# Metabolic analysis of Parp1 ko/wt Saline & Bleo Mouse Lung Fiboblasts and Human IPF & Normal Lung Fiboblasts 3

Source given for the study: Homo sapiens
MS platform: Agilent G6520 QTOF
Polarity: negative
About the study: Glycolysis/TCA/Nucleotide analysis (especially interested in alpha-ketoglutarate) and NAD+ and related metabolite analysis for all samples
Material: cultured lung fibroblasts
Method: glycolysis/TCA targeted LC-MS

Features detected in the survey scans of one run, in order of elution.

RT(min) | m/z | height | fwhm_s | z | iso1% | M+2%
17.44 | 417.073 | 5.5e2 | 14 | - | - | -
17.46 | 336.895 | 8.5e2 | 19 | - | - | -
17.46 | 235.178 | 8.3e2 | 82 | - | - | -
17.46 | 503.267 | 5.3e2 | 8 | - | - | -
17.49 | 233.922 | 1.0e3 | 99 | - | - | -
17.49 | 219.847 | 6.4e2 | 13 | - | - | -
17.51 | 332.917 | 5.1e2 | 6 | - | - | -
17.53 | 209.934 | 1.0e3 | 118 | - | - | -
17.54 | 856.983 | 7.3e2 | 21 | - | - | -
17.54 | 1080.001 | 6.4e2 | 11 | - | - | -
17.54 | 192.957 | 5.6e2 | 11 | - | - | -
17.54 | 939.994 | 5.5e2 | 22 | - | - | -
17.56 | 165.019 | 1.1e3 | 16 | - | - | -
17.56 | 257.819 | 8.3e2 | 40 | - | - | -
17.56 | 113.020 | 5.2e2 | 15 | - | - | -
17.58 | 250.979 | 7.6e2 | 16 | - | - | -
17.58 | 299.002 | 6.9e2 | 13 | - | - | -
17.58 | 364.887 | 6.4e2 | 29 | - | - | -
17.58 | 661.372 | 6.3e2 | 34 | - | - | -
17.58 | 327.013 | 5.3e2 | 17 | - | - | -
17.58 | 909.054 | 5.2e2 | 21 | - | - | -
17.59 | 257.825 | 1.0e3 | 8 | - | - | -
17.59 | 180.858 | 9.6e2 | 6 | - | - | -
17.59 | 263.054 | 6.8e2 | 23 | - | - | -
17.59 | 314.904 | 5.6e2 | 12 | - | - | -
17.59 | 256.834 | 5.4e2 | 10 | - | - | -
17.59 | 209.068 | 5.0e2 | 15 | - | - | -
17.59 | 271.155 | 4.9e2 | 24 | - | - | -
17.61 | 255.828 | 1.1e3 | 7 | - | - | -
17.61 | 332.912 | 7.9e2 | 8 | - | - | -
17.61 | 272.879 | 5.9e2 | 7 | - | - | -
17.61 | 339.027 | 5.0e2 | 16 | - | - | -
17.63 | 208.069 | 8.6e2 | 29 | - | - | -
17.63 | 223.022 | 7.7e2 | 31 | - | - | -
17.63 | 1034.988 | 7.1e2 | 128 | - | - | -
17.63 | 258.835 | 7.0e2 | 11 | - | - | -
17.63 | 133.004 | 6.4e2 | 9 | - | - | -
17.63 | 882.025 | 6.3e2 | 39 | - | - | -
17.64 | 112.936 | 1.0e3 | 13 | - | - | -
17.64 | 156.941 | 6.5e2 | 11 | - | - | -
17.64 | 503.274 | 5.9e2 | 9 | - | - | -
17.64 | 253.216 | 5.6e2 | 38 | - | - | -
17.64 | 159.892 | 5.4e2 | 10 | - | - | -
17.68 | 709.941 | 5.9e2 | 14 | - | - | -
17.69 | 195.807 | 6.0e2 | 45 | - | - | -
17.71 | 133.007 | 6.3e2 | 17 | - | - | -
17.71 | 130.086 | 5.5e2 | 25 | - | - | -
17.73 | 330.920 | 1.1e3 | 7 | - | - | -
17.73 | 160.841 | 6.6e2 | 51 | - | - | -
17.73 | 307.079 | 4.9e2 | 8 | - | - | -
17.76 | 984.013 | 1.0e3 | 18 | - | - | -
17.78 | 558.062 | 9.3e2 | 45 | - | - | -
17.79 | 305.029 | 8.1e2 | 18 | - | - | -
17.79 | 978.975 | 7.9e2 | 14 | - | - | -
17.81 | 270.938 | 6.7e2 | 17 | - | - | -
17.81 | 433.287 | 5.0e2 | 10 | - | - | -
17.83 | 195.903 | 6.8e2 | 18 | - | - | -
17.83 | 229.012 | 6.3e2 | 24 | - | - | -
17.84 | 314.904 | 7.2e2 | 9 | - | - | -
17.84 | 176.895 | 5.9e2 | 26 | - | - | -
17.84 | 259.920 | 4.9e2 | 11 | - | - | -
17.86 | 257.818 | 7.5e2 | 22 | - | - | -
17.88 | 116.970 | 1.1e3 | 39 | - | - | -
17.88 | 156.940 | 6.8e2 | 15 | - | - | -
17.89 | 150.939 | 5.0e2 | 8 | - | - | -
17.91 | 336.894 | 9.4e2 | 8 | - | - | -
17.91 | 489.280 | 6.1e2 | 26 | - | - | -
17.91 | 1007.994 | 5.7e2 | 30 | - | - | -
17.92 | 940.004 | 9.9e2 | 9 | - | - | -
17.92 | 155.945 | 7.4e2 | 75 | - | - | -
17.92 | 728.999 | 6.2e2 | 14 | - | - | -
17.92 | 709.942 | 5.5e2 | 9 | - | - | -
17.92 | 603.952 | 4.9e2 | 4 | - | - | -
17.94 | 197.806 | 8.1e2 | 50 | - | - | -
17.96 | 263.055 | 5.9e2 | 10 | - | - | -
17.96 | 130.086 | 5.9e2 | 76 | - | - | -
17.96 | 909.054 | 5.4e2 | 13 | - | - | -
17.99 | 248.041 | 8.7e2 | 17 | - | - | -
18.01 | 364.888 | 6.4e2 | 26 | - | - | -
18.01 | 435.110 | 5.7e2 | 7 | - | - | -
18.01 | 513.289 | 5.3e2 | 10 | - | - | -
18.02 | 257.927 | 6.9e2 | 13 | - | - | -
18.04 | 208.072 | 7.4e2 | 15 | - | - | -
18.04 | 270.933 | 5.1e2 | 14 | - | - | -
18.06 | 292.891 | 8.8e2 | 24 | - | - | -
18.06 | 299.003 | 7.5e2 | 12 | - | - | -
18.06 | 195.028 | 5.6e2 | 7 | - | - | -
18.06 | 229.008 | 5.5e2 | 10 | - | - | -
18.06 | 1007.996 | 5.1e2 | 9 | - | - | -
18.06 | 116.075 | 4.9e2 | 23 | - | - | -
18.07 | 250.980 | 8.3e2 | 15 | - | - | -
18.07 | 274.050 | 6.5e2 | 25 | - | - | -
18.11 | 558.058 | 6.0e2 | 7 | - | - | -
18.11 | 503.275 | 5.6e2 | 19 | - | - | -
18.11 | 199.804 | 5.0e2 | 12 | - | - | -
18.12 | 314.900 | 5.1e2 | 5 | - | - | -
18.14 | 325.015 | 8.4e2 | 39 | - | - | -
18.14 | 192.910 | 5.4e2 | 5 | - | - | -
18.14 | 223.021 | 4.9e2 | 15 | - | - | -
18.16 | 195.810 | 6.8e2 | 26 | - | - | -
